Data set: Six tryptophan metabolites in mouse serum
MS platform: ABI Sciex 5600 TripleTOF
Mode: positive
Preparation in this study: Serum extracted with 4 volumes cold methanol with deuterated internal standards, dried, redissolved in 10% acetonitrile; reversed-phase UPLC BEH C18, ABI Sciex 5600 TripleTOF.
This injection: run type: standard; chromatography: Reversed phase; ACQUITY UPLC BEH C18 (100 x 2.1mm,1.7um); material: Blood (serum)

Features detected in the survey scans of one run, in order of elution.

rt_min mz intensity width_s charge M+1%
4.63 245.0996 1.5e2 14 - -
4.63 369.1943 1.3e2 52 - -
4.63 489.3024 1.3e2 64 - -
4.63 332.2152 1.3e2 14 - -
4.63 395.2666 1.1e2 10 - -
4.63 241.0693 1.0e2 38 - -
4.63 223.0957 9.7e1 19 - -
4.63 287.1455 8.7e1 45 - -
4.63 296.8620 8.5e1 50 - -
4.63 237.8641 7.6e1 59 - -
4.67 279.0936 3.1e2 21 - -
4.67 358.1994 2.4e2 17 - -
4.67 336.1296 2.3e2 24 - -
4.67 89.5062 1.5e2 10 - -
4.67 304.8936 1.4e2 19 - -
4.67 167.9146 1.2e2 7 - -
4.67 253.1788 1.0e2 12 - -
4.67 139.9847 9.0e1 19 - -
4.67 67.5222 7.4e1 48 - -
4.67 155.0685 7.1e1 36 - -
4.67 272.1555 6.3e1 45 - -
4.67 91.0542 4.8e1 36 - -
4.67 101.9640 3.8e1 14 - -
4.71 225.1097 1.3e2 14 - -
4.71 256.0772 9.6e1 14 - -
4.75 366.1448 3.6e2 7 - -
4.75 207.0629 1.7e2 31 - -
4.75 278.8932 7.4e1 19 - -
4.79 305.1572 7.4e2 12 - -
4.79 283.1757 1.2e2 14 - -
4.83 371.3165 1.4e2 14 - -
4.83 179.0684 7.1e1 21 - -
4.83 98.9833 6.1e1 31 - -
4.87 140.0678 6.3e2 93 - -
4.87 393.2972 3.9e2 12 - -
4.87 329.1950 2.9e2 26 - -
4.87 56.9647 2.8e2 21 - -
4.87 135.9448 1.9e2 21 - -
4.87 140.9969 1.7e2 14 - -
4.87 178.1208 1.7e2 14 - -
